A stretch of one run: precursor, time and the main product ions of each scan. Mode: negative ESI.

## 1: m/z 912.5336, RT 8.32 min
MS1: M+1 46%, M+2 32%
95.9235,37.2
240.2730,36.8
283.2439,70.6
301.7056,60.9
327.2339,100.0
355.8162,35.3
701.8900,73.6

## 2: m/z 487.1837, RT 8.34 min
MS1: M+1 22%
58.0290,3.7
73.0397,73.7
85.0399,9.8
173.0581,12.7
215.7905,24.6
215.8159,4.9
259.1070,100.0
426.9839,4.7
487.1836,58.0

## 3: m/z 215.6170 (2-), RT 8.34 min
60.9237,4.4
116.9949,3.2
125.8725,100.0
126.8803,6.9
128.9952,4.1
157.8626,29.4
166.9922,8.8
170.8702,3.5
182.8590,6.0
194.9876,15.3

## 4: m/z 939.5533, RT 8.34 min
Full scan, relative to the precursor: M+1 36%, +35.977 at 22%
71.9538,55.4
87.0672,57.0
287.8424,58.1
298.2525,60.6
504.2675,61.5
702.5662,100.0

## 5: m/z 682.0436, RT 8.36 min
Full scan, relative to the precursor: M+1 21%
52.0381,3.4
60.9246,10.2
79.0098,3.2
92.9946,4.6
143.0106,20.8
160.8406,5.2
213.0146,41.7
229.0098,4.6
239.0110,5.4
453.0336,100.0
650.0546,9.7
682.0427,38.8

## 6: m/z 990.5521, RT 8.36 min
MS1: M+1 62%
112.9848,100.0
219.0231,50.9
479.0625,15.3
528.7081,14.9
703.5514,13.7

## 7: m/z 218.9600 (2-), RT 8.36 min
60.8622,11.0
129.8668,13.7
132.9897,8.8
158.8926,12.8
160.8417,59.7
170.9872,28.1
174.9901,79.7
175.0378,10.9
178.9927,43.5
190.9928,19.8
198.9832,36.9
199.0001,55.6
201.8350,17.4
215.2612,100.0

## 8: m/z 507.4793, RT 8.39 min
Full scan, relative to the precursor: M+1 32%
60.9255,2.3
169.9451,0.9
327.1647,1.0
507.4796,100.0

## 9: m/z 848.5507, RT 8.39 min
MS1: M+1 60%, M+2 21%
78.9585,13.5
78.9941,14.3
99.1286,13.4
215.9873,100.0
216.0139,36.9
249.2968,12.5
275.2027,31.4
277.2173,43.7
279.2326,79.8
301.2198,13.4
303.2342,32.7
305.2480,14.7
368.0658,11.9
675.1999,12.0

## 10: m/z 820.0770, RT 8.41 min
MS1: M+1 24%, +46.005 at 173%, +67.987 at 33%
60.9234,37.4
60.9266,24.3
115.1444,17.9
123.0958,17.7
213.0182,19.7
301.7068,52.9
701.6334,27.9
741.7211,19.7
793.1207,18.1
820.0793,100.0

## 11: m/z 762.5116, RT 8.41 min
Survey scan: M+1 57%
60.9258,28.2
61.9873,69.9
78.9579,12.3
85.8861,12.7
168.0429,12.9
227.2004,19.3
253.2176,100.0
257.2272,15.8
277.2172,53.3
279.2339,18.5
301.2173,60.9
584.6346,12.3
701.9499,22.9

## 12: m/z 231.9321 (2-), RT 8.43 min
84.9377,24.4
99.9249,83.9
100.9328,37.7
115.9198,58.3
116.9278,39.8
127.8696,24.1
129.9357,29.1
142.9436,35.3
143.9516,49.8
144.9230,23.5
147.9466,15.4
175.9416,100.0
186.9340,47.9
187.9419,58.3

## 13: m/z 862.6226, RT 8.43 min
60.9214,92.2
213.0148,100.0
243.9798,39.8
435.0217,44.7
563.4518,34.7
630.3093,41.0
639.8568,35.1
701.7600,53.7
740.3419,38.5
756.6245,36.3
786.7065,37.3

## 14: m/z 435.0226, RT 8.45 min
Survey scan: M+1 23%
219.0076,1.8
306.9990,0.6
327.0071,1.8
347.0127,2.1
367.0193,0.6
374.9888,0.7
395.0057,1.4
415.0226,2.2
435.0236,100.0

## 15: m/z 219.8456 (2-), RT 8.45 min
129.8664,1.4
143.8978,0.8
158.8858,0.8
159.8932,1.0
160.8416,8.0
184.8764,1.5
201.8348,2.5
201.8797,0.9
202.8871,1.6
219.8456,100.0

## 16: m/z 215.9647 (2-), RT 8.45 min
125.8725,100.0
126.8803,8.0
156.8945,3.1
157.8627,27.8
170.8707,4.3
172.9930,7.2
219.1120,7.7

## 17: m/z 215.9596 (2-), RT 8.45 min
60.9254,4.5
125.8725,100.0
126.8803,7.9
157.8626,27.7
170.8696,3.0
172.9922,9.2

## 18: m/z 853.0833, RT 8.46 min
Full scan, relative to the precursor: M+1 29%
60.9219,72.4
173.0791,23.8
213.0156,33.9
277.2192,48.6
497.4441,24.6
702.3374,45.5
853.0865,100.0

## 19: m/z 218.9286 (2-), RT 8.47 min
60.9255,21.8
129.8665,21.7
132.9898,20.1
158.8922,22.9
160.8416,91.8
170.9875,34.5
174.9897,100.0
175.0373,20.5
178.9935,45.7
184.8760,15.0
190.9919,27.3
198.9815,41.4
199.0000,60.7
201.8352,31.2

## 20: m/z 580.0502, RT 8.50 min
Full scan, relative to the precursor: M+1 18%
59.0129,2.3
60.9241,0.9
60.9272,1.3
67.0900,0.7
89.0456,0.7
367.0352,8.0
491.0483,1.4
540.0333,0.9
559.0335,2.1
560.0439,2.1
580.0506,100.0

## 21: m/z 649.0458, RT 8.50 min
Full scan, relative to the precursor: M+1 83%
60.9262,3.9
131.0930,1.4
213.0140,2.5
248.9265,1.5
327.0083,2.1
347.0129,2.6
367.0191,1.7
379.0250,1.4
435.0228,18.2
436.0269,1.8
454.0309,1.9
580.0548,2.2
629.0396,3.4
649.0464,100.0

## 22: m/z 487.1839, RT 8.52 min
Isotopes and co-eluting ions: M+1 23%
73.0397,70.7
85.0398,5.8
173.0585,7.7
215.7751,6.0
215.8001,25.0
259.1069,100.0
487.1833,66.3

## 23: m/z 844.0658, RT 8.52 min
60.9225,100.0
78.9583,34.3
144.1086,28.9
169.8687,31.0
367.1423,37.6
702.5890,34.1
702.7054,49.2

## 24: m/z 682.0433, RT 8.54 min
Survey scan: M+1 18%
60.9296,7.3
80.0066,3.3
92.9946,4.5
117.8484,3.0
143.0110,17.0
213.0145,32.4
229.0082,4.7
239.0104,3.9
273.9169,3.4
453.0344,100.0
650.0514,7.5
682.0444,47.9

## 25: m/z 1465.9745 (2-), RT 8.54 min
207.3854,38.7
223.2183,39.5
241.3795,41.2
261.2176,35.9
301.6562,100.0
702.2247,69.1
1472.2267,46.6

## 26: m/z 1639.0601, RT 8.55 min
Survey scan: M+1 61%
144.7202,15.1
154.1891,13.2
202.1661,13.9
229.1963,15.6
283.2432,45.2
301.7083,55.5
307.7323,13.4
313.0222,15.6
327.2325,100.0
328.2366,38.8
330.0899,14.0
524.2786,18.1
711.8033,43.9
915.6382,15.0

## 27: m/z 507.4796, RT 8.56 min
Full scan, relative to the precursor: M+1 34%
60.9314,1.5
60.9344,1.3
96.0846,0.9
378.9935,0.9
446.9789,1.1
501.4217,0.9
507.4791,100.0

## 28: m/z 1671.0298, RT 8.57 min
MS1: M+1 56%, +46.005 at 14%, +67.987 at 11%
125.2799,16.6
140.0109,15.3
160.1260,15.2
196.0377,20.9
229.1968,19.7
283.2444,78.7
284.1324,14.2
291.1041,19.2
321.9904,18.1
327.2357,100.0
328.2364,36.4
647.4833,15.6
1146.1711,16.6
1610.2236,16.8

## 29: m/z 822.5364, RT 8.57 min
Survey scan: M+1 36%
60.9256,9.9
60.9284,9.3
78.9581,13.1
156.8742,6.4
227.2016,100.0
277.2179,10.2
283.2429,15.5
315.2339,9.7
327.2328,48.6
504.2680,7.7
703.0895,19.0

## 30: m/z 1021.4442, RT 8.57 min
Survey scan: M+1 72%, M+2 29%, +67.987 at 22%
78.9581,90.8
167.9619,16.3
196.0382,50.8
252.9457,22.6
254.9298,16.4
280.9774,22.2
573.1993,100.0
626.9344,16.4
703.0520,35.8
789.3050,17.9
861.0695,16.6

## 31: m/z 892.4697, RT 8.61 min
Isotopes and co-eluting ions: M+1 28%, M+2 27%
81.0862,14.6
112.9852,22.4
158.0816,13.7
233.2872,15.4
283.2441,44.3
301.7087,34.7
327.2333,100.0
671.4499,14.6
701.7136,27.6

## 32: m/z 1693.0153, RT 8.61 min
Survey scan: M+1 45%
140.0112,18.0
196.0375,13.3
229.1965,13.3
252.0542,7.6
283.2433,52.7
284.2454,16.8
322.5700,7.5
327.1931,7.3
327.2335,100.0
328.2336,24.1
457.0617,7.9
524.2816,10.6
702.5886,11.5
1102.9700,7.6

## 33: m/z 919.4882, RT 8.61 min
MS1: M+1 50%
78.9582,30.2
111.0497,19.8
283.2433,54.2
327.2333,100.0
497.6806,27.8
702.5164,35.7
798.2230,34.0

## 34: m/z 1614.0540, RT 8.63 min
138.5530,6.5
140.0113,16.2
204.5810,6.9
218.7117,32.6
229.1952,7.8
283.2434,47.4
301.6647,6.5
327.2343,100.0
524.2778,12.1
790.5112,6.7
834.5132,12.7
1120.7700,7.1

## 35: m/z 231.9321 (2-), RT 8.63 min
84.9378,23.7
99.9249,87.0
100.9328,36.2
115.9199,55.2
116.9278,40.9
127.8699,14.0
129.9355,27.0
142.9436,35.5
143.9515,45.9
144.9226,21.9
157.9312,15.8
175.9417,100.0
186.9338,53.3
187.9419,57.6

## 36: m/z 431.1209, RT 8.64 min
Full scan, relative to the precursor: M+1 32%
143.0500,5.5
171.0563,6.1
173.0582,35.8
187.0975,3.6
199.0376,63.3
211.0696,3.3
215.9728,12.5
215.9996,9.1
231.0094,5.1
231.0752,100.0
370.9920,3.7
390.9973,8.6
411.0045,13.0
431.1165,19.0

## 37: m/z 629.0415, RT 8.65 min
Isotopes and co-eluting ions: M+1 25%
60.9253,1.5
60.9280,1.5
362.2379,1.6
481.0155,1.0
520.0335,1.0
609.0372,1.3
629.0399,100.0

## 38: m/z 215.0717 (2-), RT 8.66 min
60.5717,8.9
116.9952,10.0
125.8725,73.4
128.9951,16.6
153.1275,12.5
157.8626,21.9
159.0423,15.7
166.9920,29.4
182.8589,100.0
194.9879,60.8
195.0066,13.1
197.1173,8.7
215.0693,13.1
219.1359,20.2

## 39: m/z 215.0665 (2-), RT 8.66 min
60.9261,14.1
116.9948,14.1
125.8723,74.8
128.9949,24.1
153.1277,13.3
157.8622,16.7
159.0434,11.4
166.9922,48.5
182.8593,100.0
187.0003,8.0
194.9872,75.0
195.0067,15.0
197.1185,12.5
215.0685,15.1

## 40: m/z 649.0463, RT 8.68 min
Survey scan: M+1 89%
60.9211,1.6
60.9240,1.7
62.0130,1.2
213.0148,2.3
347.0128,1.8
367.0167,1.8
387.0253,1.9
435.0232,20.1
436.0291,1.5
521.0206,1.5
578.1475,1.4
580.0516,1.5
629.0363,3.6
649.0464,100.0

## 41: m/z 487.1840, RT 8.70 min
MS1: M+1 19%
60.9256,6.1
73.0398,73.5
85.0397,7.1
173.0580,12.0
259.1069,100.0
301.1191,4.0
426.9856,4.4
487.1832,67.9

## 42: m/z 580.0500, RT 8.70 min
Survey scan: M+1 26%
59.0128,1.5
60.9248,1.0
60.9277,1.4
120.0460,0.8
253.9607,0.8
347.0258,0.8
367.0355,7.9
367.0821,1.1
436.7943,0.8
471.0295,0.8
491.0475,2.1
559.0335,2.1
560.0438,2.6
580.0502,100.0

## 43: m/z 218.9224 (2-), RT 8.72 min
60.9262,21.3
132.9901,16.3
142.8977,15.3
154.9919,20.4
158.8928,14.7
160.8417,72.3
170.9881,36.3
174.9895,100.0
175.0378,24.5
178.9930,60.8
190.9921,33.0
198.9826,47.1
198.9999,54.4
201.8343,18.1

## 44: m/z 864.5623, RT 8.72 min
60.9274,100.0
74.9467,34.9
176.1510,45.7
213.0146,75.6
214.0176,80.3
702.2432,63.1

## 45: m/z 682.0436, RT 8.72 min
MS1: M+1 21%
50.0521,3.0
60.9218,9.1
60.9250,3.5
120.9895,3.1
143.0109,18.7
160.8413,5.4
213.0144,35.5
229.0093,8.0
239.0113,6.8
453.0342,100.0
650.0574,6.2
682.0433,45.1

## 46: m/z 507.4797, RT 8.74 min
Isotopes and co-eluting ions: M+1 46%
60.9250,2.2
60.9284,2.6
307.8405,1.2
354.0305,1.2
407.1588,1.3
507.4791,100.0

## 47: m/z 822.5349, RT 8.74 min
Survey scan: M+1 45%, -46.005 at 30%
60.9222,59.7
60.9256,92.4
186.8400,43.9
222.9168,44.8
227.2003,73.3
244.1145,48.6
249.7459,42.4
301.7083,100.0
555.5020,46.3
701.6835,80.9

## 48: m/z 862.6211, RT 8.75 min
60.9232,100.0
80.8766,43.8
97.9349,33.0
213.0154,61.5
220.1405,38.7
283.2934,39.3
651.7674,40.5
701.7652,81.6

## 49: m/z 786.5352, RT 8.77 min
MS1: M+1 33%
60.9216,11.7
60.9246,9.8
78.9579,7.3
241.2181,64.1
277.2178,100.0
328.6589,8.4
329.2517,20.0
412.8157,8.3
701.4493,17.3

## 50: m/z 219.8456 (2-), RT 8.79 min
60.9263,0.7
129.8667,1.7
143.8983,0.9
158.8853,0.6
159.8938,1.5
160.8418,8.8
184.8761,1.2
201.8354,1.5
201.8793,1.1
202.8866,1.5
219.8456,100.0

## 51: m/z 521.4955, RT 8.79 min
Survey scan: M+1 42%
60.9242,2.0
60.9273,2.7
199.0433,1.7
340.9846,2.4
414.9922,1.6
461.0007,2.6
481.0056,3.1
501.0150,3.1
521.4954,100.0

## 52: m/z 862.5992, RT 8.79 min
60.9210,37.5
60.9242,100.0
82.9081,37.2
213.0145,80.4
282.2049,31.4
301.7075,86.9
623.6476,42.3
701.8204,78.6

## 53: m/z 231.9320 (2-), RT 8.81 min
84.9376,22.7
99.9249,92.0
100.9327,36.3
115.9199,63.0
116.9278,50.4
127.8695,23.5
129.9356,33.7
142.9436,32.8
143.9515,42.9
144.9226,23.2
157.9308,15.3
175.9416,100.0
186.9338,47.3
187.9418,61.3

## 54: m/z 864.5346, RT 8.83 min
60.9257,77.6
104.9003,34.4
213.0148,100.0
214.0177,40.2
301.7034,96.5
348.1265,47.7
571.2289,38.2
678.2068,37.6
711.7577,40.4

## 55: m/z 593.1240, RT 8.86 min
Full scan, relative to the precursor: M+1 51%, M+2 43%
60.9278,5.1
89.0419,100.0
163.0608,5.3
223.0294,3.2
340.9831,23.7
413.0225,7.4
415.0022,9.9
431.0340,11.7
505.0523,3.3
593.1229,45.2

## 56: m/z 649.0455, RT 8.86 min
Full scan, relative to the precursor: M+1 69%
60.9234,3.4
213.0153,2.1
275.7262,1.5
301.7054,1.9
338.1711,1.4
347.0119,1.5
367.0243,2.3
387.0233,2.0
435.0228,21.0
468.5642,1.2
521.0219,2.6
580.0494,2.8
629.0406,3.6
649.0466,100.0

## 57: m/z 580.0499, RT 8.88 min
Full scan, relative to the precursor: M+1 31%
59.0128,1.4
113.0598,0.8
149.9399,0.8
215.1802,6.8
215.2063,3.5
265.8003,0.8
348.8221,0.7
367.0349,9.2
491.0490,1.8
540.0368,1.2
559.0339,1.9
560.0430,2.5
580.0504,100.0

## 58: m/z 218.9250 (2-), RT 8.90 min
60.9265,23.4
132.9899,18.7
154.9926,16.4
159.8941,14.1
160.8417,28.4
170.9880,36.6
174.9896,100.0
175.0373,23.0
178.9926,66.0
179.0088,12.6
190.9922,31.1
198.9806,39.2
199.0003,64.1
199.0183,12.8

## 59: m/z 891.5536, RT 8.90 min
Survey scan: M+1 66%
69.3519,30.5
95.4441,31.7
99.7737,35.2
301.6609,100.0
317.3821,29.3
479.1719,30.1
701.8204,43.9

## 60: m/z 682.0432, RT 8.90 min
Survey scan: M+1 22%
92.9947,4.0
143.0104,16.1
213.0144,45.3
229.0093,6.3
239.0112,5.0
287.2741,3.2
350.2883,3.4
452.0402,5.0
453.0334,100.0
650.0558,10.6
682.0422,45.2

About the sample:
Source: Danio rerio
Mass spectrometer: Thermo Q Exactive HF-X Orbitrap
Preparation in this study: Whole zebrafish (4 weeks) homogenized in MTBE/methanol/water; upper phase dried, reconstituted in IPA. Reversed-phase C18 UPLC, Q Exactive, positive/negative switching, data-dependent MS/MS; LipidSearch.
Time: 4 weeks
Material: muscle
Genotype: tango2 mutant
Method: reversed phase C18, positive/negative switching, lipidomics
Sample: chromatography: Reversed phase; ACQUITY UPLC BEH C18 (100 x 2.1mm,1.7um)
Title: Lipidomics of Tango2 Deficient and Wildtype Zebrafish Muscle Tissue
